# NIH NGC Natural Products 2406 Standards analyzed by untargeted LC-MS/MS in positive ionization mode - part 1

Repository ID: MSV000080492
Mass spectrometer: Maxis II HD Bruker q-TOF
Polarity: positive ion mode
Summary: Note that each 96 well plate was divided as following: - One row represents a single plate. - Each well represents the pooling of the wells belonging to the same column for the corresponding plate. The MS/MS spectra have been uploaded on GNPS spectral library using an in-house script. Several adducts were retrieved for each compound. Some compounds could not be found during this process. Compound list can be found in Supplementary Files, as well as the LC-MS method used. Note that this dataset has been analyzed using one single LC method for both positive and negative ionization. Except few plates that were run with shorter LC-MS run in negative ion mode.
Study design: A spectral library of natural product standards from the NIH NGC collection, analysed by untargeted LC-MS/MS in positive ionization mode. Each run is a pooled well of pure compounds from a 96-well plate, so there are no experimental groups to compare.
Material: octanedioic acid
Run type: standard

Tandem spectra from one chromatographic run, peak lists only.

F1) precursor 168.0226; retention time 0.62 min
{<156.9745, 86>; <155.0278, 182>; <152.0005, 83>; <139.9711, 81>; <139.0219, 145>; <138.9899, 326>; <138.0185, 404>; <137.0085, 103>; <121.9832, 157>; <120.9843, 279>; <111.0062, 121>; <110.0113, 303>; <109.0093, 665>; <108.0183, 806>; <102.9994, 118>; <101.9994, 1000>; <101.0429, 61>; <101.0045, 541>; <100.0032, 720>; <92.9929, 292>; <91.9941, 325>; <88.0116, 131>; <79.0085, 292>}

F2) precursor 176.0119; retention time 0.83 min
{<154.0252, 42>; <146.0076, 151>; <125.0120, 392>; <123.0153, 48>; <117.0005, 64>; <116.0076, 469>; <113.0228, 48>; <108.9920, 53>; <107.9927, 57>; <106.0675, 50>; <104.9989, 56>; <104.0165, 545>; <96.0021, 89>; <95.0111, 1000>; <87.9329, 32>; <86.9959, 193>; <86.0065, 415>; <76.9985, 63>}

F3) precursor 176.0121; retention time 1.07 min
{<146.0035, 107>; <125.0101, 92>; <120.9640, 31>; <118.0023, 40>; <117.0044, 38>; <116.0066, 343>; <107.0029, 76>; <104.0145, 325>; <99.0273, 40>; <97.9960, 30>; <97.0015, 95>; <96.1289, 20>; <96.0020, 59>; <95.1179, 41>; <95.0893, 54>; <95.0094, 1000>; <92.9751, 38>; <86.9967, 46>; <86.0047, 110>; <77.9875, 97>; <76.9988, 37>}

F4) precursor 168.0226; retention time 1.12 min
{<151.9995, 415>; <140.9852, 93>; <138.0185, 431>; <120.9812, 263>; <120.0101, 177>; <112.0056, 1000>; <111.0034, 239>; <108.0184, 632>; <103.9744, 289>; <102.9738, 425>; <102.0005, 936>; <100.9985, 827>; <100.0014, 566>; <91.9880, 254>; <90.9973, 527>}

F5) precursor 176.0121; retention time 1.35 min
{<146.0099, 64>; <126.0096, 25>; <125.0099, 72>; <116.0056, 283>; <104.0146, 446>; <99.9734, 24>; <97.9953, 39>; <96.0000, 82>; <95.0103, 1000>; <88.0014, 39>; <86.0063, 279>; <79.0237, 32>; <77.9892, 23>; <77.0013, 40>; <74.9757, 21>; <71.9550, 23>}

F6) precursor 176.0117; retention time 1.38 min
{<146.0071, 134>; <138.9960, 45>; <137.0045, 80>; <129.0043, 35>; <125.0120, 224>; <117.0038, 70>; <116.0061, 569>; <110.9829, 59>; <106.9946, 58>; <105.0108, 45>; <104.0138, 711>; <96.0097, 261>; <95.0387, 29>; <95.0096, 1000>; <86.9962, 139>; <86.0048, 252>; <85.9623, 84>; <84.0807, 62>; <77.9889, 120>; <76.9981, 77>}

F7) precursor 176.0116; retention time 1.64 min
{<146.1747, 32>; <146.0061, 57>; <137.0071, 63>; <130.0633, 24>; <125.0097, 219>; <119.9217, 28>; <116.0058, 477>; <105.0117, 60>; <104.0141, 231>; <95.9977, 122>; <95.0099, 1000>; <86.9944, 108>; <86.0398, 52>; <86.0051, 314>; <79.0224, 53>; <77.9880, 113>; <76.9996, 46>}

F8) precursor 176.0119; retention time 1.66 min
{<146.0069, 88>; <125.0062, 58>; <116.0059, 135>; <113.0182, 42>; <106.9996, 36>; <104.0142, 606>; <102.9515, 20>; <96.0416, 32>; <96.0081, 65>; <95.1071, 35>; <95.0101, 1000>; <92.9902, 37>; <86.9964, 23>; <86.0052, 178>}

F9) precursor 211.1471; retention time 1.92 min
{<211.1442, 1000>; <165.0473, 93>; <154.0721, 78>; <141.1042, 131>; <139.1269, 46>; <138.1259, 184>; <114.0914, 60>; <71.0240, 115>; <70.0639, 201>}

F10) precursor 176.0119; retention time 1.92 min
{<146.0077, 105>; <125.0104, 45>; <116.0070, 152>; <107.9883, 41>; <107.0056, 105>; <104.0150, 351>; <103.9937, 26>; <103.9520, 47>; <102.9524, 94>; <97.9954, 46>; <95.0097, 1000>; <86.9890, 67>; <86.0075, 190>; <77.9903, 44>; <76.9987, 182>}

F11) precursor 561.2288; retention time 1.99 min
{<405.1432, 47>; <388.1357, 115>; <387.1343, 1000>; <250.0696, 55>; <249.0652, 664>; <232.0579, 56>; <231.0547, 636>; <213.0439, 227>; <195.0332, 47>}

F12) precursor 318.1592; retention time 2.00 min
{<262.1010, 86>; <244.1081, 69>; <236.1358, 64>; <229.0945, 65>; <214.0148, 128>; <198.9942, 54>; <189.1134, 91>; <185.0479, 92>; <180.9819, 92>; <179.1006, 83>; <171.1024, 63>; <170.1086, 138>; <168.9683, 70>; <162.9761, 212>; <162.0872, 65>; <153.0853, 82>; <152.1100, 83>; <148.0619, 595>; <130.0516, 644>; <125.0991, 54>; <120.9800, 66>; <102.9819, 136>; <102.0540, 363>; <84.9585, 151>; <84.0460, 1000>; <83.0872, 178>; <82.0737, 73>; <79.0543, 55>}

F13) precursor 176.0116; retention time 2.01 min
{<146.0087, 117>; <137.0028, 62>; <125.0101, 179>; <116.9950, 100>; <116.0071, 61>; <107.0000, 133>; <105.0183, 77>; <104.0164, 264>; <96.0061, 52>; <95.0103, 1000>; <86.9934, 60>; <78.9813, 87>}

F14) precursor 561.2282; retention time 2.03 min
{<405.1436, 43>; <388.1346, 127>; <387.1332, 1000>; <250.0682, 60>; <249.0646, 679>; <232.0584, 61>; <231.0543, 700>; <213.0441, 207>; <195.0347, 69>; <193.0386, 30>}

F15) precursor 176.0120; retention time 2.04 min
{<125.0121, 302>; <119.9156, 64>; <116.0088, 544>; <109.0018, 83>; <107.0017, 114>; <105.0206, 166>; <104.0157, 658>; <95.9989, 110>; <95.0093, 1000>; <93.8582, 56>; <86.9825, 82>; <86.0044, 687>; <77.9841, 66>}

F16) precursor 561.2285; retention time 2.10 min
{<405.1448, 46>; <388.1375, 114>; <387.1338, 1000>; <250.0689, 60>; <249.0649, 666>; <232.0573, 50>; <231.0546, 623>; <213.0430, 201>; <195.0348, 29>}

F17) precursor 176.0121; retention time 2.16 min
{<146.0091, 80>; <136.9952, 29>; <131.0143, 29>; <126.0108, 50>; <125.0103, 49>; <117.0028, 52>; <116.0069, 194>; <109.9872, 33>; <107.0034, 26>; <104.0158, 149>; <102.9505, 41>; <97.9917, 23>; <96.0101, 60>; <95.9970, 34>; <95.0508, 29>; <95.0104, 1000>; <86.9943, 46>; <86.0049, 227>; <77.9898, 26>; <77.0020, 24>}

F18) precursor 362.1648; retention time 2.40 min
{<274.1124, 129>; <273.1136, 1000>; <271.0991, 24>; <257.0849, 29>; <241.0872, 36>; <228.0736, 32>; <227.0675, 26>; <225.0907, 53>; <217.0781, 24>; <213.0909, 46>; <212.0822, 34>; <202.0966, 37>; <197.0554, 23>; <195.0782, 26>; <191.0688, 52>; <189.0944, 32>; <185.0976, 41>; <175.1182, 33>; <163.0728, 36>; <149.0588, 24>; <142.0779, 43>; <142.0419, 26>; <137.0608, 218>; <135.0464, 45>; <125.0569, 27>; <121.0656, 61>; <109.0627, 46>; <91.0528, 50>}

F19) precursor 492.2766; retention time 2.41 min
{<492.2721, 280>; <475.2512, 21>; <438.0525, 23>; <419.2070, 21>; <414.6776, 27>; <379.0507, 20>; <347.0468, 22>; <310.2140, 34>; <269.1026, 29>; <250.1302, 24>; <240.0706, 34>; <239.0583, 24>; <197.0993, 26>; <184.0741, 1000>; <179.0215, 28>; <157.1020, 23>; <150.0544, 25>; <143.0088, 32>; <137.0590, 31>; <124.9996, 212>; <123.0838, 27>; <121.1052, 21>; <119.0381, 22>; <104.1080, 412>; <86.0972, 150>}

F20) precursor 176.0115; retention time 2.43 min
{<155.0101, 43>; <125.1172, 20>; <125.0950, 23>; <125.0122, 135>; <124.9690, 24>; <118.9526, 39>; <118.0044, 28>; <116.0546, 44>; <116.0060, 173>; <109.9747, 41>; <107.0037, 71>; <106.9820, 27>; <104.0139, 189>; <102.9485, 23>; <100.0245, 42>; <96.0117, 110>; <95.9955, 65>; <95.1269, 32>; <95.0095, 1000>; <86.9935, 169>; <86.0044, 159>; <80.9934, 40>; <78.0136, 28>; <77.9912, 41>}

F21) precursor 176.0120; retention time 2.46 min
{<125.0141, 113>; <118.0993, 68>; <117.0035, 78>; <116.0049, 572>; <109.9878, 81>; <108.0135, 32>; <107.9896, 54>; <107.0026, 51>; <104.0162, 494>; <102.9549, 69>; <99.0074, 218>; <97.0038, 74>; <96.0011, 173>; <95.0092, 1000>; <94.8636, 64>; <86.9949, 225>; <86.0069, 457>; <72.9929, 91>}

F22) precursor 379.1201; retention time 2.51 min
{<362.2047, 30>; <361.2169, 41>; <361.1825, 26>; <347.3053, 27>; <326.0367, 27>; <301.0981, 35>; <300.2762, 106>; <291.0737, 27>; <285.0239, 36>; <261.0627, 32>; <244.2172, 26>; <232.1828, 44>; <219.0603, 126>; <201.0540, 1000>; <186.0555, 24>; <183.0971, 35>; <181.0532, 32>; <161.0528, 27>; <149.0590, 30>; <147.0433, 126>; <140.1423, 29>; <133.0249, 24>; <130.0648, 41>; <121.0663, 24>; <119.0460, 99>; <118.0662, 39>; <115.0547, 33>; <79.0233, 30>}

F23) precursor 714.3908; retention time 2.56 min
{<714.3808, 857>; <697.3826, 45>; <696.3705, 173>; <686.3828, 86>; <615.3122, 75>; <597.3008, 83>; <587.3140, 70>; <519.2657, 90>; <518.2618, 232>; <500.2446, 121>; <472.2523, 46>; <417.2140, 84>; <393.2380, 73>; <360.2002, 64>; <355.2014, 102>; <322.1395, 74>; <294.1767, 47>; <256.1196, 52>; <238.1143, 54>; <221.0922, 45>; <197.1264, 381>; <195.1156, 46>; <195.0738, 50>; <170.1385, 53>; <169.1340, 1000>; <136.0767, 192>; <131.0885, 48>; <70.0661, 162>}

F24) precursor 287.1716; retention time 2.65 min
{<209.1566, 72>; <192.1535, 33>; <191.1443, 309>; <173.1327, 112>; <163.1536, 46>; <151.1148, 127>; <149.1361, 153>; <138.1017, 49>; <137.0969, 1000>; <135.0811, 231>; <134.1080, 57>; <133.1030, 897>; <123.0795, 88>; <122.0725, 219>; <121.1037, 135>; <119.0851, 79>; <119.0625, 47>; <117.0701, 63>; <115.0547, 74>; <109.1019, 83>; <107.0871, 161>; <105.0704, 101>; <95.0816, 64>; <95.0505, 49>; <91.0554, 146>; <81.0710, 44>; <79.0551, 35>; <79.0227, 118>}

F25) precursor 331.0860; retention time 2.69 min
{<331.0818, 1000>; <317.0650, 63>; <316.0584, 596>; <302.0636, 13>; <301.0367, 27>; <289.0641, 81>; <288.0658, 326>; <284.0345, 19>; <273.0427, 73>; <259.0616, 54>; <257.0475, 12>; <249.0846, 14>; <246.0508, 44>; <245.0436, 131>; <221.0499, 14>; <217.1283, 16>; <173.1202, 12>; <171.0464, 20>; <167.9998, 31>; <162.0948, 16>; <151.0471, 24>; <148.0551, 17>; <141.9619, 15>; <140.0115, 35>; <137.0144, 13>; <135.0776, 12>; <109.0303, 14>; <105.0303, 13>}

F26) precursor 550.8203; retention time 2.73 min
{<404.7207, 488>; <395.7128, 72>; <352.1891, 50>; <351.1844, 334>; <351.1310, 46>; <348.2603, 28>; <333.1736, 311>; <331.1453, 29>; <323.1866, 42>; <315.1675, 57>; <296.1269, 36>; <281.1433, 40>; <279.1379, 56>; <275.1734, 29>; <268.1288, 56>; <259.1267, 33>; <257.1096, 52>; <241.1104, 44>; <223.0915, 38>; <185.0764, 74>; <184.0754, 1000>; <184.0437, 48>; <140.0904, 29>; <125.0597, 40>; <125.0004, 105>; <104.1072, 184>; <98.9787, 30>; <86.0986, 87>}

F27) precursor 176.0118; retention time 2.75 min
{<155.9416, 22>; <154.9669, 47>; <146.0082, 63>; <137.0893, 41>; <136.9583, 37>; <125.0192, 63>; <120.0043, 40>; <116.0069, 271>; <110.9668, 30>; <107.1468, 37>; <107.0029, 118>; <106.0112, 38>; <105.0149, 54>; <104.0144, 350>; <100.9399, 40>; <99.0063, 64>; <96.0005, 151>; <95.0104, 1000>; <87.9977, 39>; <86.9939, 77>; <86.0058, 561>; <81.9992, 35>; <76.9996, 77>; <71.0101, 31>; <69.9935, 52>}

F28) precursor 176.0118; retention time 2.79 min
{<146.0099, 81>; <125.0155, 66>; <116.0062, 260>; <113.0047, 21>; <107.9999, 27>; <105.0132, 32>; <104.0155, 299>; <102.9504, 26>; <98.9943, 25>; <96.0006, 162>; <95.0095, 1000>; <90.0032, 32>; <86.9928, 84>; <86.1046, 24>; <86.0017, 193>; <77.9858, 32>; <77.0007, 43>; <76.9858, 34>; <74.9764, 60>}

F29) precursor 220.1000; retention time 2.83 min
{<205.0730, 229>; <204.0646, 145>; <191.0486, 74>; <190.0555, 111>; <186.0565, 60>; <176.0694, 91>; <162.0581, 354>; <161.1280, 53>; <159.0688, 1000>; <158.9539, 54>; <158.0607, 261>; <152.9293, 74>; <147.0816, 62>; <145.9847, 78>; <144.9798, 89>; <138.1261, 79>; <133.0997, 62>; <132.0728, 67>; <132.0469, 82>; <131.0739, 145>; <130.0668, 488>}

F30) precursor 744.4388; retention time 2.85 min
{<744.4353, 1000>; <726.4326, 103>; <716.4338, 201>; <632.3507, 161>; <631.3500, 435>; <613.3306, 139>; <603.3590, 83>; <574.3452, 112>; <548.3151, 122>; <546.3268, 131>; <468.2825, 103>; <411.2682, 88>; <393.2502, 81>; <383.2595, 87>; <365.2509, 82>; <337.1898, 79>; <334.1776, 81>; <298.1757, 371>; <280.1685, 369>; <221.0948, 113>; <201.1206, 80>; <197.1276, 382>; <187.1468, 186>; <169.1341, 554>; <137.0824, 91>; <136.0766, 136>; <86.0976, 257>; <70.0663, 168>}

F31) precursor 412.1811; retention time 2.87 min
{<412.1777, 626>; <366.1768, 60>; <356.1152, 78>; <341.1287, 73>; <340.1309, 197>; <338.1075, 209>; <322.1065, 51>; <320.1060, 86>; <308.0935, 139>; <295.0436, 72>; <292.1067, 162>; <285.1110, 71>; <285.0612, 174>; <284.1028, 52>; <284.0560, 1000>; <282.0355, 97>; <281.0601, 89>; <280.0661, 144>; <271.0481, 104>; <270.0439, 228>; <268.0561, 145>; <256.0632, 56>; <242.0504, 168>; <228.0648, 120>; <159.0880, 50>; <151.0431, 66>; <147.0807, 48>; <81.0213, 65>}

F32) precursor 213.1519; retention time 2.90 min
{<129.0511, 114>; <116.0080, 106>; <107.9868, 54>; <105.0472, 87>; <104.0154, 448>; <99.0018, 63>; <95.0116, 1000>; <86.0051, 255>; <77.0027, 96>}

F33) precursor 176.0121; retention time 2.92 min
{<145.9955, 57>; <136.9619, 22>; <125.0033, 23>; <118.9914, 28>; <118.8828, 32>; <117.0043, 43>; <116.0048, 229>; <108.0059, 49>; <107.0006, 115>; <105.0162, 58>; <104.0160, 324>; <100.0041, 33>; <98.8752, 23>; <96.0062, 77>; <95.0104, 1000>; <87.9927, 41>; <87.9293, 55>; <86.9925, 65>; <86.0057, 416>; <85.9198, 42>; <77.0027, 50>; <76.9875, 33>}

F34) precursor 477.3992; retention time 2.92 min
{<425.1645, 77>; <413.1284, 89>; <411.1458, 88>; <403.2191, 69>; <297.0448, 74>; <293.0995, 66>; <268.0058, 69>; <233.1166, 70>; <227.1285, 68>; <221.1887, 219>; <203.1800, 1000>; <184.0696, 200>; <163.1552, 111>; <151.0612, 125>; <147.1156, 448>; <133.1020, 324>; <131.0842, 99>; <130.0508, 66>; <125.0012, 184>; <123.1155, 66>; <121.1061, 69>; <119.0873, 254>; <117.0731, 92>; <109.1000, 106>; <107.0872, 201>; <105.0706, 114>; <104.1106, 80>; <93.0684, 139>}

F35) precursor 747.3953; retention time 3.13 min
{<449.1718, 26>; <375.1959, 116>; <374.1975, 1000>; <374.1459, 53>; <357.1862, 316>; <356.1883, 904>; <356.1186, 41>; <329.1920, 56>; <328.1913, 432>; <300.1628, 107>; <297.1708, 34>; <296.1668, 201>; <288.1618, 72>; <268.1655, 176>; <253.1460, 28>; <240.1362, 56>; <228.1398, 67>; <226.1276, 23>; <225.1574, 28>; <216.0969, 21>; <213.1198, 22>; <211.1117, 21>; <202.0888, 43>; <191.0899, 26>; <190.0875, 55>; <170.1029, 22>; <157.1027, 20>; <154.9861, 23>}

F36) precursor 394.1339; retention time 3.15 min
{<345.0779, 665>; <331.0606, 131>; <330.0564, 749>; <317.0838, 135>; <313.0541, 196>; <303.0635, 57>; <302.0576, 191>; <286.0598, 116>; <285.0560, 467>; <275.0700, 87>; <274.0638, 204>; <273.0515, 96>; <270.0767, 55>; <258.0709, 126>; <257.0640, 110>; <246.0659, 304>; <229.0721, 79>; <218.0721, 302>; <202.0779, 86>; <201.0702, 63>; <190.0624, 75>; <189.0567, 1000>; <161.0608, 671>; <157.0288, 66>; <146.0399, 55>; <115.0551, 109>; <105.0333, 159>; <91.0554, 64>}

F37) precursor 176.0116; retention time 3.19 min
{<146.0073, 144>; <134.9843, 34>; <125.0095, 58>; <120.9634, 25>; <118.9907, 44>; <118.0719, 25>; <118.0037, 35>; <116.9959, 85>; <116.0047, 195>; <108.0184, 57>; <107.9913, 36>; <105.0141, 47>; <104.9461, 33>; <104.0158, 698>; <103.9138, 23>; <96.0024, 113>; <95.0095, 1000>; <94.0639, 25>; <87.0547, 37>; <86.9939, 260>; <86.8971, 25>; <86.0043, 493>; <85.9118, 51>}

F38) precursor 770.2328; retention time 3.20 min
{<396.2327, 37>; <395.1400, 49>; <394.1663, 30>; <394.1239, 126>; <377.1031, 65>; <346.0793, 88>; <345.0775, 589>; <338.2894, 27>; <331.0536, 34>; <330.0557, 347>; <313.0337, 52>; <307.0028, 26>; <302.0635, 84>; <286.0636, 27>; <285.0539, 238>; <275.0720, 57>; <270.0592, 49>; <258.0655, 29>; <257.0544, 48>; <246.0718, 30>; <191.0649, 33>; <190.0467, 36>; <189.0547, 1000>; <162.0596, 33>; <161.0584, 231>; <159.0357, 26>; <133.0641, 38>; <115.0564, 26>}

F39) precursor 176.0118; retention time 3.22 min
{<146.0060, 22>; <137.1665, 41>; <137.0036, 26>; <133.0079, 27>; <125.0144, 26>; <120.9637, 56>; <118.0020, 24>; <116.9936, 70>; <116.9681, 33>; <116.0065, 307>; <107.0018, 47>; <104.0151, 504>; <103.9935, 32>; <97.0018, 102>; <96.0006, 86>; <95.1040, 32>; <95.0386, 29>; <95.0097, 1000>; <88.0050, 46>; <87.9310, 26>; <86.9938, 119>; <86.0044, 504>; <77.0011, 136>}

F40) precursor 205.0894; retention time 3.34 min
{<205.0866, 1000>; <190.0658, 555>; <190.0418, 44>; <178.0982, 35>; <177.0924, 135>; <177.0566, 100>; <175.0408, 187>; <164.0485, 40>; <163.0381, 49>; <161.0595, 37>; <151.0423, 152>; <150.0316, 72>; <149.0207, 34>; <147.0436, 118>; <137.0598, 123>; <135.0427, 39>; <133.0591, 39>; <133.0306, 65>; <121.0665, 104>; <119.0516, 46>; <117.0704, 38>; <108.0642, 49>; <108.0233, 79>; <106.0434, 43>; <105.0671, 38>; <103.0534, 67>; <91.0560, 59>; <77.0354, 47>}

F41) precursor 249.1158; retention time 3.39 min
{<249.1145, 1000>; <231.1085, 180>; <219.0596, 296>; <219.0289, 84>; <207.1008, 434>; <201.0584, 355>; <201.0207, 80>; <195.0655, 184>; <192.0854, 261>; <191.0714, 261>; <189.0925, 95>; <177.0560, 279>; <175.0752, 168>; <174.0699, 87>; <173.0575, 81>; <157.0601, 93>; <155.0496, 85>; <153.0530, 94>; <147.0823, 238>; <145.0656, 290>; <129.0695, 101>; <128.0661, 153>; <119.0868, 123>; <119.0521, 89>; <117.0694, 83>; <107.0521, 110>; <93.0705, 115>; <79.0259, 101>}

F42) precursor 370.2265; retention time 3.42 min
{<342.2268, 61>; <329.1208, 46>; <284.0752, 45>; <269.2619, 57>; <268.2648, 440>; <233.1236, 168>; <229.1214, 63>; <207.0629, 57>; <205.1256, 130>; <203.1086, 42>; <191.0471, 62>; <185.1224, 44>; <163.1054, 62>; <163.0771, 374>; <161.0579, 48>; <147.0786, 46>; <146.0669, 55>; <145.0662, 1000>; <135.0827, 82>; <135.0627, 64>; <133.0671, 64>; <121.0141, 73>; <117.0728, 89>; <115.0573, 69>; <107.0864, 52>; <105.0728, 51>; <92.0570, 52>; <79.0234, 45>}

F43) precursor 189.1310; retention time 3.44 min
{<189.1298, 417>; <175.1126, 64>; <171.1156, 244>; <157.0841, 102>; <155.0620, 131>; <151.0778, 385>; <148.0850, 107>; <147.0811, 376>; <146.0746, 62>; <145.0708, 85>; <134.0703, 55>; <133.0659, 1000>; <131.0876, 206>; <131.0573, 66>; <128.0686, 178>; <119.0828, 79>; <115.9121, 36>; <115.0562, 362>; <106.0719, 77>; <105.0693, 526>; <105.0449, 387>; <103.0561, 258>; <102.0474, 65>; <94.0407, 71>; <91.0538, 352>; <78.0347, 109>; <77.0383, 81>}

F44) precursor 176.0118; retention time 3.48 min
{<154.9746, 79>; <146.0115, 59>; <125.0140, 151>; <116.9980, 48>; <116.0060, 74>; <108.0550, 75>; <104.0161, 322>; <96.0081, 183>; <95.0111, 1000>; <86.9971, 108>; <86.0576, 101>; <86.0051, 784>; <77.0011, 116>; <69.9531, 64>}

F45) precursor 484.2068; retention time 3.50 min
{<369.6526, 31>; <369.1538, 104>; <368.6515, 394>; <368.1490, 1000>; <311.0850, 25>; <295.0503, 24>; <293.0706, 38>; <277.0435, 44>; <271.1064, 26>; <270.1032, 457>; <262.0988, 26>; <261.0980, 353>; <255.0794, 74>; <247.0765, 37>; <246.0749, 835>; <237.0721, 65>; <232.0526, 41>; <231.0505, 960>; <230.0637, 34>; <226.0599, 64>; <222.0461, 383>; <217.0875, 66>; <217.0548, 45>; <203.0732, 41>; <148.0305, 23>}

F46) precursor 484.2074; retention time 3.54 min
{<368.1494, 453>; <359.0979, 83>; <311.0784, 130>; <293.0682, 86>; <280.1223, 82>; <270.1062, 455>; <261.1013, 164>; <256.1015, 215>; <255.0860, 96>; <252.2738, 129>; <251.1056, 81>; <247.0811, 160>; <246.0736, 1000>; <239.0633, 103>; <231.0479, 842>; <230.0665, 143>; <227.0849, 102>; <222.0434, 537>; <219.0831, 93>; <217.0866, 179>; <217.0392, 90>; <203.0762, 82>; <199.0368, 83>; <194.2056, 116>; <175.0375, 77>; <149.1650, 99>; <148.9516, 82>; <147.0853, 104>}

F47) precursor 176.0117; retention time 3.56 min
{<138.9751, 27>; <137.0000, 39>; <127.0056, 39>; <125.0041, 60>; <117.0073, 54>; <116.0073, 242>; <109.9910, 74>; <108.0110, 41>; <107.0045, 62>; <104.0145, 439>; <102.9511, 42>; <100.9349, 29>; <97.9985, 30>; <97.0022, 49>; <96.0004, 124>; <95.9239, 32>; <95.0101, 1000>; <88.9675, 20>; <86.9955, 258>; <86.0038, 586>; <85.9809, 65>; <81.9997, 39>; <77.9908, 36>; <76.9995, 112>}

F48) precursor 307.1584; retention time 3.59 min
{<247.1310, 39>; <229.1271, 124>; <219.1365, 37>; <215.1435, 49>; <211.1076, 52>; <205.0886, 40>; <195.0801, 61>; <183.1192, 112>; <168.0964, 137>; <164.0796, 47>; <163.0748, 107>; <161.0629, 52>; <155.0841, 60>; <153.0761, 69>; <145.0651, 1000>; <144.0682, 85>; <143.0860, 44>; <135.0815, 129>; <131.0872, 39>; <128.0630, 45>; <117.0700, 88>; <116.0616, 42>; <115.0550, 121>; <115.0335, 55>; <105.0437, 102>; <91.0560, 63>; <79.0255, 33>; <74.9327, 90>}

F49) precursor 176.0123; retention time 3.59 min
{<146.0108, 84>; <137.0062, 45>; <125.0109, 202>; <116.9988, 54>; <116.1569, 56>; <116.0058, 450>; <107.0009, 39>; <104.0165, 169>; <100.0206, 45>; <97.0098, 92>; <95.9959, 53>; <95.0110, 1000>; <91.8790, 46>; <88.0003, 55>; <87.9288, 33>; <86.9946, 119>; <86.0952, 32>; <86.0087, 258>; <79.0221, 29>; <77.9904, 59>}

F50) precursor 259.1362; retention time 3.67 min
{<228.1057, 32>; <227.1092, 438>; <227.0766, 27>; <200.1138, 57>; <199.1136, 176>; <199.0153, 37>; <184.0945, 29>; <184.0677, 33>; <183.0895, 68>; <181.1084, 61>; <171.1166, 59>; <171.0792, 30>; <166.0835, 106>; <165.0726, 74>; <159.0848, 39>; <157.0995, 106>; <156.0930, 357>; <156.0728, 36>; <155.0883, 86>; <153.0712, 72>; <145.1024, 31>; <143.0866, 278>; <142.0789, 1000>; <141.0721, 261>; <133.0500, 27>; <130.0764, 49>; <129.0664, 50>; <128.0654, 69>}

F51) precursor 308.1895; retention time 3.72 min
{<230.9585, 27>; <212.1033, 30>; <191.1046, 1000>; <190.8067, 50>; <176.0838, 22>; <175.0769, 49>; <170.9556, 61>; <163.1114, 91>; <163.0774, 45>; <155.9322, 77>; <152.9436, 50>; <150.0678, 33>; <149.0606, 155>; <147.0455, 23>; <137.9188, 37>; <135.0811, 27>; <135.0398, 37>; <134.0362, 242>; <133.0559, 36>; <131.0459, 46>; <121.0669, 331>; <95.0464, 33>; <93.0696, 85>; <92.9434, 25>; <83.0490, 177>; <74.9339, 81>}
